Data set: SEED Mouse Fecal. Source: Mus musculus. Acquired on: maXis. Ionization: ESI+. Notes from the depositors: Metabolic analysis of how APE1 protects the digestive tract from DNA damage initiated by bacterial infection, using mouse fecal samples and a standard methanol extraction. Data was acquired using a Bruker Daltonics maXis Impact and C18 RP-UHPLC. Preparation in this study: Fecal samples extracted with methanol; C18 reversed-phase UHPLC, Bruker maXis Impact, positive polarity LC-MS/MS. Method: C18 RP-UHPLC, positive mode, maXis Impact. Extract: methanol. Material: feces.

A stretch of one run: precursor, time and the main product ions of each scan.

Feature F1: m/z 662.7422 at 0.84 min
(126.054 27), (138.054 22), (144.065 27), (168.064 13), (186.075 62), (196.059 12), (204.086 76), (214.069 12),
(226.072 14), (273.107 24), (291.118 76), (436.192 23), (622.027 100), (639.264 12)

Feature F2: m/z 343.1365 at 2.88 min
(86.097 4), (144.044 5), (162.055 50), (163.056 6), (164.070 5), (184.036 100), (185.040 5), (199.039 8),
(200.002 15), (218.013 11), (236.023 11), (246.045 5), (254.032 5)

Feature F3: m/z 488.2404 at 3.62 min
(108.044 9), (120.080 7), (122.060 12), (126.055 9), (138.054 22), (148.038 4), (166.049 100), (167.053 9),
(170.118 6), (295.165 11), (488.239 20)

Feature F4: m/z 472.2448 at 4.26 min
(149.095 4), (168.065 11), (180.102 100), (181.106 10), (229.073 4), (303.171 12), (333.174 11), (347.160 19),
(351.185 18), (369.196 11), (433.160 8)

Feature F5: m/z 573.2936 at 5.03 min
(116.070 12), (120.080 7), (123.041 7), (170.081 17), (172.097 11), (239.138 7), (263.139 16), (283.165 100),
(284.167 19), (311.159 33), (312.164 6), (458.230 5), (494.362 5), (571.308 16)

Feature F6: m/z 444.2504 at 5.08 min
(122.059 21), (124.075 36), (138.091 100), (139.094 11), (140.107 38), (207.148 17), (235.144 6), (251.176 48),
(252.178 9), (253.190 16), (279.171 7), (444.249 19)

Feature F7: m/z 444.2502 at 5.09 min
(122.060 19), (124.076 40), (125.078 4), (138.091 100), (139.094 11), (140.107 38), (207.148 21), (235.142 7),
(251.175 45), (252.178 7), (253.191 17), (279.169 5), (429.233 5), (444.250 13)

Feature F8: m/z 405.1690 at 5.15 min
(107.085 8), (131.085 17), (133.101 11), (147.116 7), (149.134 7), (159.117 9), (239.180 7), (285.183 30),
(286.189 19), (323.195 100), (324.200 20), (341.206 53), (342.211 17), (353.246 9)

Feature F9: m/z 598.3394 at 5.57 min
(162.055 100), (163.058 11), (190.050 41), (191.053 5), (208.060 54), (209.064 5), (355.263 5)

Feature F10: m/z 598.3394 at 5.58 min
(146.059 5), (162.055 100), (163.058 11), (190.050 41), (191.054 5), (208.060 52), (209.064 7), (355.264 8)

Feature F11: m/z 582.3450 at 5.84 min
(146.060 100), (147.063 10), (155.082 9), (162.055 8), (174.055 55), (175.058 9), (190.050 6), (192.066 45),
(193.069 9), (208.060 7), (335.224 5), (353.247 5), (355.263 11), (579.357 6)

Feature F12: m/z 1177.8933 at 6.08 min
(339.270 6), (357.280 100), (358.284 27), (375.291 18), (376.294 5), (785.596 14), (786.600 7)

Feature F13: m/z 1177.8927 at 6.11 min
(339.269 6), (357.280 100), (358.283 27), (375.290 17), (376.294 5), (785.596 12), (786.599 6)

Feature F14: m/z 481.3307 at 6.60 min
(123.040 4), (149.097 12), (155.108 4), (163.151 4), (173.136 5), (237.113 5), (295.153 4), (313.271 13),
(333.240 5), (339.290 4), (349.162 4), (397.271 12), (479.337 6), (481.329 100)

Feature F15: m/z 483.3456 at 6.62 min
(123.041 2), (189.130 1), (209.080 2), (223.095 1), (237.109 2), (255.120 2), (295.152 1), (313.278 5),
(339.292 3), (397.271 3), (463.288 2), (480.329 1), (481.330 22), (483.346 100)

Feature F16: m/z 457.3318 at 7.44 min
(111.078 6), (121.064 6), (123.043 12), (133.102 5), (137.060 7), (147.115 6), (165.091 33), (166.089 6),
(177.089 6), (197.078 5), (295.156 6), (321.279 8), (455.236 5), (457.331 100)

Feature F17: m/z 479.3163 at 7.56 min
(95.086 5), (109.102 11), (121.064 5), (123.044 7), (137.057 10), (163.075 5), (179.070 6), (187.037 9),
(197.076 8), (237.109 7), (291.158 9), (353.199 6), (477.312 11), (479.314 100)

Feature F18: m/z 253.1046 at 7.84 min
(88.076 43), (97.067 54), (102.093 100), (107.085 64), (116.108 93), (123.047 48), (130.120 72), (193.085 45)

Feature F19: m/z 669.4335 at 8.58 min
(123.039 15), (137.056 13), (179.067 11), (181.081 12), (193.082 17), (195.101 14), (197.078 14), (251.126 12),
(255.123 12), (267.120 13), (311.143 11), (353.160 10), (667.422 15), (669.433 100)

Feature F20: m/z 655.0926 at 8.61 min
(123.041 16), (137.056 6), (177.083 6), (181.087 11), (195.096 6), (233.167 6), (249.106 6), (251.126 6),
(252.872 8), (253.137 6), (335.217 7), (353.192 7), (653.406 7), (655.093 100)

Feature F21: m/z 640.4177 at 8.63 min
(123.041 8), (137.057 5), (151.071 4), (193.082 5), (195.097 4), (197.077 5), (200.955 4), (209.077 4),
(223.093 4), (237.111 6), (255.116 4), (323.144 6), (341.151 4), (640.415 100)

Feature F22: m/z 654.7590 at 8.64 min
(123.043 17), (163.071 9), (165.088 9), (179.066 7), (181.082 15), (195.098 7), (197.076 11), (209.076 10),
(223.095 9), (235.090 8), (235.126 8), (237.105 14), (293.135 9), (654.756 100)

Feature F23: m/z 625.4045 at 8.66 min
(477.990 6), (540.005 12), (622.029 100), (623.032 24), (625.404 6)

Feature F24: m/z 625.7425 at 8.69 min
(477.992 6), (540.005 18), (541.007 7), (558.019 6), (559.018 4), (622.027 79), (623.030 100), (624.033 15),
(625.740 21)

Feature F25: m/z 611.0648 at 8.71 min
(121.062 8), (123.042 7), (137.057 7), (181.082 12), (193.083 12), (197.077 6), (200.952 22), (237.108 6),
(267.117 7), (295.144 6), (311.143 6), (321.162 6), (609.382 6), (611.063 100)

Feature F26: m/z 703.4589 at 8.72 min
(123.040 5), (137.057 6), (179.067 5), (181.086 4), (197.082 4), (226.949 12), (253.104 5), (255.120 6),
(309.169 5), (699.980 8), (700.480 5), (701.438 4), (701.490 5), (703.455 100)

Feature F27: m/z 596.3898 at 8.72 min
(123.042 20), (163.073 7), (163.107 7), (179.104 7), (195.098 7), (235.131 7), (237.105 20), (255.119 7),
(267.119 7), (279.124 7), (293.138 9), (295.151 8), (346.787 7), (596.390 100)

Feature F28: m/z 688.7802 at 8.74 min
(121.062 4), (123.041 7), (181.084 4), (195.100 5), (197.075 7), (209.076 5), (223.096 5), (237.110 5),
(255.119 5), (295.154 4), (329.159 4), (385.184 4), (686.443 10), (688.780 100)

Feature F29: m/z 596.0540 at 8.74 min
(123.040 11), (137.057 10), (153.050 6), (163.072 7), (181.084 9), (182.088 6), (184.888 11), (193.082 8),
(211.090 6), (235.131 8), (237.107 7), (252.877 6), (593.436 6), (596.053 100)

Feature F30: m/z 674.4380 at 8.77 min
(123.041 7), (181.083 4), (193.084 4), (195.100 6), (197.076 6), (200.951 9), (209.075 7), (237.108 6),
(251.126 5), (329.157 5), (670.953 7), (671.456 6), (672.074 4), (674.437 100)
